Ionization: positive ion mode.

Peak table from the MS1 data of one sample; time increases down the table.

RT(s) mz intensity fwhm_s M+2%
870 619.603 5.1e0 4 -
870 149.024 5.1e0 6 -
871 241.894 2.6e1 4 -
871 570.482 9.1e0 8 -
871 702.559 7.1e0 6 -
871 428.440 5.1e0 4 -
871 110.018 1.4e1 4 -
871 596.606 7.1e0 6 -
871 271.089 6.1e0 4 -
871 582.575 4.1e0 5 -
872 509.486 3.5e0 3 -
872 302.981 9.3e0 5 -
873 137.974 8.1e0 3 -
873 715.199 5.1e0 5 -
873 311.265 2.7e1 10 -
873 165.990 1.8e1 4 -
873 492.467 1.2e1 3 -
873 526.439 7.9e0 8 -
873 518.480 6.1e0 4 -
874 466.437 1.3e1 6 -
874 117.961 9.1e0 5 -
874 528.328 4.1e0 2 -
874 639.165 1.0e1 6 -
874 702.583 6.0e0 4 -
874 650.669 5.1e0 6 -
875 314.275 1.1e1 6 -
875 790.588 5.1e0 4 -
875 141.988 3.8e1 3 -
875 223.996 2.2e1 11 -
875 158.971 1.5e1 4 -
875 338.348 1.5e1 6 -
876 100.011 1.8e1 3 -
876 102.130 1.5e1 9 -
876 101.509 1.4e1 8 -
876 113.967 1.0e1 5 -
877 244.882 1.1e1 3 -
877 566.587 9.1e0 3 -
877 646.600 7.1e0 6 -
877 596.606 6.1e0 4 -
877 542.565 3.0e0 5 -
877 378.351 4.1e0 5 -
878 165.996 1.9e1 5 -
878 634.643 1.2e1 9 -
878 245.893 2.6e1 6 -
878 100.014 1.6e1 5 -
879 313.913 1.0e1 5 -
879 422.374 7.1e0 3 -
879 186.982 3.4e1 7 -
879 311.260 2.0e1 5 -
879 145.955 2.0e1 5 -
879 270.095 1.4e1 4 -
879 682.378 9.3e0 4 -
879 518.477 7.1e0 3 -
879 111.624 4.5e0 4 -
880 659.309 2.3e1 4 -
880 146.980 1.0e1 6 -
880 592.574 9.1e0 3 -
880 101.073 2.4e1 6 -
880 101.011 1.4e1 9 -
880 302.985 1.3e1 6 -
880 622.641 1.1e1 4 -
880 367.630 8.1e0 3 -
881 654.345 2.1e1 6 -
882 125.972 7.1e0 6 -
883 145.960 2.6e1 13 -
883 453.781 1.0e1 5 -
883 111.775 4.1e0 4 -
884 182.190 1.1e1 3 -
884 186.985 3.7e1 3 -
884 507.475 6.4e0 5 -
885 245.884 3.1e1 13 -
885 111.450 3.0e0 6 -
885 158.963 1.0e1 5 -
886 101.076 2.4e1 4 -
886 165.993 2.2e1 6 -
886 594.631 7.1e0 5 -
886 183.958 6.1e0 5 -
886 284.915 3.2e1 7 -
886 544.495 7.1e0 4 -
886 715.212 6.1e0 3 -
886 103.965 5.7e0 5 -
887 539.199 2.3e1 4 -
887 656.596 6.1e0 3 -
887 433.252 6.9e0 5 -
887 760.579 4.1e0 6 -
888 100.962 1.0e1 3 -
888 582.225 5.1e0 4 -
888 101.070 2.5e1 8 -
888 578.568 1.4e1 4 -
888 527.549 5.1e0 4 -
889 618.616 1.2e1 4 -
889 156.993 9.8e0 4 -
889 684.648 4.1e0 4 -
889 552.563 1.2e1 7 -
890 494.828 1.1e1 4 -
890 570.506 8.3e0 4 -
890 605.599 7.1e0 6 -
890 689.711 3.0e0 3 -
891 145.962 2.8e1 4 -
891 494.479 1.7e1 8 -
891 650.649 1.2e1 5 -
891 602.582 1.0e1 6 -
891 187.982 6.7e0 3 -
891 273.164 5.3e0 3 -
891 286.912 2.0e1 4 -
891 224.993 7.0e0 3 -
891 674.655 5.1e0 5 -
892 245.889 3.6e1 8 -
892 607.633 5.1e0 3 -
892 188.979 5.0e0 4 -
892 564.557 1.4e1 7 -
892 314.293 9.1e0 4 -
893 144.986 2.7e1 9 -
893 578.580 1.5e1 7 -
893 532.511 8.1e0 5 -
893 102.128 1.2e1 5 -
893 137.972 1.0e1 6 -
893 343.820 9.7e0 3 -
894 313.280 2.7e1 4 -
894 642.606 1.0e1 5 -
895 927.258 8.9e0 6 -
895 102.096 5.1e0 6 -
895 612.550 3.0e0 5 -
896 101.074 3.7e1 6 -
896 604.599 1.5e1 2 -
896 136.025 3.0e0 3 -
896 524.534 1.8e1 5 -
896 621.629 1.0e1 4 -
896 715.211 1.0e1 6 -
896 111.472 7.1e0 3 -
896 640.561 6.1e0 4 -
896 111.405 4.1e0 3 -
897 142.993 2.3e1 6 -
897 520.497 1.9e1 5 -
897 609.621 1.1e1 5 -
897 485.304 1.1e1 5 -
897 518.475 8.1e0 5 -
897 117.967 1.0e1 5 -
898 562.544 1.6e1 10 -
898 574.546 1.3e1 4 -
898 470.460 9.1e0 4 -
898 634.645 1.7e1 3 -
899 453.783 2.3e1 5 -
899 447.251 1.6e1 4 -
899 600.557 8.1e0 5 -
899 694.695 8.1e0 4 -
899 115.970 3.8e1 4 -
899 101.011 2.9e1 8 -
899 512.532 1.3e1 4 -
899 660.633 9.1e0 3 -
900 541.566 1.0e1 4 -
900 521.494 8.6e0 6 -
900 508.280 6.1e0 4 -
900 652.679 6.1e0 6 -
900 101.072 3.6e1 8 -
900 572.520 1.1e1 4 -
900 112.091 9.1e0 5 -
901 534.515 1.9e1 9 -
901 102.133 1.6e1 8 -
901 146.984 1.6e1 8 -
901 558.512 1.3e1 7 -
901 680.698 9.1e0 5 -
901 678.704 9.1e0 3 -
901 112.969 1.0e1 4 -
902 578.572 2.5e1 4 -
902 522.510 2.1e1 4 -
902 628.593 1.3e1 8 -
902 101.966 1.1e1 5 -
902 534.526 2.4e1 3 -
902 550.545 2.1e1 6 -
902 618.604 1.4e1 5 -
903 497.496 8.1e0 4 -
903 256.913 2.4e1 4 -
903 634.641 2.0e1 5 -
903 102.507 1.1e1 10 -
903 619.596 8.1e0 4 -
903 113.076 6.1e0 5 -
904 165.995 3.8e1 8 -
904 114.020 2.2e1 5 -
904 536.535 2.1e1 8 -
904 637.659 1.1e1 4 -
904 565.578 9.1e0 6 -
904 562.533 1.6e1 4 -
904 575.557 1.1e1 6 -
904 110.919 6.1e0 4 -
905 111.282 1.2e1 3 -
905 167.992 1.1e1 3 -
905 499.513 8.1e0 5 -
905 538.541 2.4e1 9 -
905 505.470 7.1e0 6 -
905 593.615 6.1e0 4 -
906 286.916 2.6e1 6 -
906 566.575 2.1e1 10 -
906 546.505 1.3e1 3 -
906 302.907 1.3e1 4 -
906 112.966 9.6e0 4 -
907 700.694 8.1e0 6 -
907 138.982 2.9e1 17 -
907 588.553 1.4e1 10 -
907 656.633 9.1e0 4 -
907 172.988 8.0e0 6 -
908 579.588 1.6e1 7 -
908 616.587 1.6e1 4 -
908 110.023 2.3e1 13 -
908 100.968 1.6e1 5 -
908 633.631 8.3e0 4 -
908 675.710 7.1e0 5 -
909 117.963 3.1e1 16 -
909 146.982 2.4e1 7 -
909 672.639 1.1e1 7 -
909 470.484 1.1e1 4 -
909 493.454 5.1e0 5 -
909 518.479 1.3e1 4 -
909 137.969 1.2e1 10 -
910 604.584 1.9e1 3 -
910 554.583 1.5e1 4 -
910 508.261 7.1e0 5 -
910 574.535 2.0e1 10 -
910 582.601 2.0e1 4 -
910 105.960 9.1e0 6 -
911 536.530 2.6e1 9 -
911 494.487 1.6e1 7 -
911 638.682 1.2e1 4 -
911 182.187 1.1e1 4 -
911 111.281 9.9e0 5 -
911 482.476 1.8e1 5 -
911 313.923 1.7e1 5 -
911 625.668 7.1e0 3 -
912 110.020 2.5e1 10 -
912 456.450 6.1e0 3 -
912 138.979 2.4e1 4 -
912 496.499 2.4e1 11 -
912 560.536 2.2e1 3 -
912 608.614 1.8e1 5 -
912 484.502 1.3e1 3 -
912 649.655 1.2e1 5 -
912 533.500 8.2e0 4 -
912 215.899 8.1e0 4 -
913 114.018 2.5e1 24 -
913 602.572 1.8e1 7 -
913 577.558 1.3e1 6 -
913 673.632 1.0e1 4 -
913 546.492 1.0e1 4 -
913 653.632 8.1e0 4 -
913 102.511 1.7e1 2 -
913 124.966 1.0e1 4 -
913 137.965 8.1e0 6 -
914 494.475 1.8e1 4 -
914 466.376 1.0e1 5 -
914 470.492 8.1e0 5 -
915 110.023 2.8e1 8 -
915 113.520 1.3e1 6 -
915 580.597 2.4e1 3 -
915 588.558 1.5e1 3 -
915 667.706 5.1e0 4 -
916 507.272 2.8e1 9 -
916 586.545 1.2e1 8 -
916 456.474 6.1e0 7 -
916 524.517 2.6e1 3 -
916 632.610 2.0e1 4 -
916 560.518 1.8e1 3 -
916 113.969 1.8e1 7 -
916 558.514 1.4e1 3 -
916 112.146 5.1e0 3 -
916 114.521 4.1e0 4 -
917 568.590 1.8e1 4 -
917 637.658 1.2e1 8 -
917 523.512 1.1e1 4 -
917 623.642 1.0e1 4 -
917 559.508 7.1e0 6 -
917 568.194 3.1e1 3 -
917 634.630 2.1e1 8 -
917 111.978 1.4e1 5 -
917 273.182 1.1e1 4 -
917 666.614 1.1e1 5 -
917 647.653 8.1e0 5 -
918 561.136 2.5e1 4 -
918 244.892 2.5e1 3 -
918 519.149 1.8e1 3 -
918 167.993 1.4e1 7 -
918 101.965 1.2e1 4 -
918 480.451 1.1e1 4 -
918 659.618 8.1e0 8 -
918 146.985 2.3e1 5 -
918 554.566 1.9e1 5 -
918 523.492 1.2e1 3 -
919 286.916 2.8e1 5 -
919 547.534 1.2e1 4 -
919 525.533 1.0e1 9 -
919 672.655 1.0e1 4 -
919 450.390 8.9e0 4 -
920 102.128 1.8e1 4 -
920 644.642 1.6e1 3 -
920 663.673 1.3e1 5 -
920 101.012 3.2e1 28 -
920 618.591 2.5e1 5 -
921 256.922 2.4e1 6 -
921 526.547 2.1e1 6 -
921 636.652 2.0e1 4 -
921 605.583 1.4e1 5 -
921 927.259 1.3e1 9 -
921 675.672 1.0e1 5 -
921 699.634 8.1e0 3 -
921 170.105 7.1e0 5 -
921 566.573 3.3e1 10 -
921 564.553 2.8e1 5 -
921 590.568 2.5e1 7 -
921 520.506 2.1e1 3 -
921 518.480 1.1e1 7 -
922 510.515 2.1e1 8 -
922 498.513 1.9e1 6 -
922 110.018 1.8e1 10 -
922 504.445 8.1e0 4 -
922 100.079 7.1e0 5 -
922 550.548 3.0e1 4 -
922 622.641 2.7e1 4 -
922 594.602 2.6e1 3 -
923 512.526 2.3e1 3 -
923 650.667 2.1e1 5 -
923 102.131 1.3e1 5 -
923 113.521 1.2e1 8 -
923 101.967 1.1e1 7 -
923 183.968 9.1e0 5 -
923 642.613 1.7e1 4 -
923 678.705 1.5e1 4 -
923 109.519 8.1e0 10 -
923 516.471 7.1e0 4 -
924 110.021 2.0e1 4 -
924 313.917 1.3e1 6 -
924 700.681 1.3e1 2 -
924 111.466 7.1e0 3 -
924 112.118 6.7e0 5 -
924 187.989 4.1e0 5 -
924 554.581 2.4e1 4 -
924 582.613 2.1e1 6 -
924 100.964 1.7e1 4 -
924 570.611 1.3e1 5 -
924 167.990 1.3e1 3 -
924 470.483 1.1e1 5 -
925 594.610 2.9e1 7 -
925 522.513 2.8e1 4 -
925 604.593 2.3e1 2 -
925 648.666 2.0e1 6 -
925 154.974 8.9e0 8 -
925 468.456 1.6e1 2 -
925 525.535 1.3e1 4 -
925 696.654 1.1e1 5 -
926 562.536 3.2e1 5 -
926 527.538 1.3e1 6 -
926 698.672 1.0e1 3 -
926 608.634 3.1e1 6 -
926 575.549 1.3e1 3 -
927 146.982 2.5e1 9 -
927 138.984 2.5e1 11 -
927 564.569 3.5e1 4 -
927 524.523 3.1e1 8 -
927 588.558 2.8e1 4 -
927 523.512 1.5e1 8 -
927 579.579 1.3e1 3 -
927 626.569 1.0e1 4 -
927 341.914 1.0e1 4 -
927 679.703 9.1e0 8 -
927 136.021 9.1e0 5 -
928 592.589 3.5e1 9 -
928 536.524 3.5e1 12 -
928 606.593 3.0e1 4 -
928 286.915 2.1e1 7 -
928 660.652 2.0e1 7 -
928 595.602 1.9e1 6 -
928 511.508 1.5e1 4 -
929 534.511 2.4e1 3 -
929 103.958 1.8e1 23 -
929 498.505 1.7e1 4 -
929 494.814 1.5e1 5 -
929 629.592 1.4e1 7 -
929 690.714 1.1e1 4 -
929 553.566 2.2e1 4 -
929 927.252 1.9e1 3 -
929 584.588 1.6e1 3 -
929 521.496 1.1e1 5 -
930 538.537 3.4e1 3 -
930 314.907 9.1e0 4 -
930 524.527 3.1e1 3 -
930 548.524 2.9e1 8 -
930 648.661 2.8e1 7 -
930 616.586 2.1e1 6 -
930 589.554 1.7e1 5 -
930 112.088 1.1e1 6 -
931 590.574 3.0e1 7 -
931 634.631 2.4e1 4 -
931 551.543 2.1e1 7 -
931 114.015 1.9e1 7 -
931 678.701 1.9e1 4 -
931 520.502 1.7e1 4 -
931 644.599 1.7e1 5 -
931 102.132 1.5e1 3 -
931 102.509 8.6e0 5 -
931 102.096 8.1e0 5 -
931 712.701 7.1e0 6 -
931 247.874 7.1e0 9 -
